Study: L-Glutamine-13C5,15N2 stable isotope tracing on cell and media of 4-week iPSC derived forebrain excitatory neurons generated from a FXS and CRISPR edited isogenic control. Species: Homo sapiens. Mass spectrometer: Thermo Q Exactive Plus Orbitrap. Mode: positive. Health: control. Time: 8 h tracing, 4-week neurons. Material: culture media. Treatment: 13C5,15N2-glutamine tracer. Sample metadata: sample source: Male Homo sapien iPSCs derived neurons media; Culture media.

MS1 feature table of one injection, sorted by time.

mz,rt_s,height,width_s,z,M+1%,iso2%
202.922,976,1.7e5,48,-,-,-
268.893,976,8.4e4,42,-,-,-
205.086,976,6.4e4,197,-,-,-
103.087,976,5.9e4,58,-,-,-
314.269,976,5.6e4,142,-,-,-
242.914,976,5.3e4,12,-,-,-
71.069,976,5.0e4,14,-,-,-
86.084,976,3.9e4,10,-,-,-
374.857,976,3.8e4,6,-,-,-
266.897,977,1.6e5,27,-,-,-
290.884,977,1.4e5,17,-,-,-
358.880,977,9.9e4,17,-,-,-
332.901,977,6.8e4,19,-,-,-
356.856,977,5.3e4,6,-,-,-
235.181,977,5.0e4,29,-,-,-
332.869,979,1.0e5,10,-,-,-
464.844,979,7.5e4,13,-,-,-
123.092,979,5.8e4,75,-,-,-
232.170,979,5.0e4,14,-,-,-
162.113,979,4.6e4,62,-,-,-
197.092,979,3.6e4,23,-,-,-
398.873,980,6.3e4,35,-,-,-
398.840,980,6.0e4,9,-,-,-
107.071,980,5.7e4,151,-,-,-
279.102,980,5.5e4,186,-,-,-
187.144,980,4.7e4,68,-,-,-
126.078,980,4.6e4,17,-,-,-
84.064,980,4.3e4,22,-,-,-
168.066,980,4.0e4,16,-,-,-
192.138,982,5.3e4,26,-,-,-
196.126,982,4.9e4,20,-,-,-
188.092,982,4.5e4,25,-,-,-
209.190,982,3.7e4,12,-,-,-
250.051,983,1.5e5,12,-,-,-
286.958,983,6.7e4,131,-,-,-
149.096,983,6.4e4,30,-,-,-
159.077,983,4.6e4,9,-,-,-
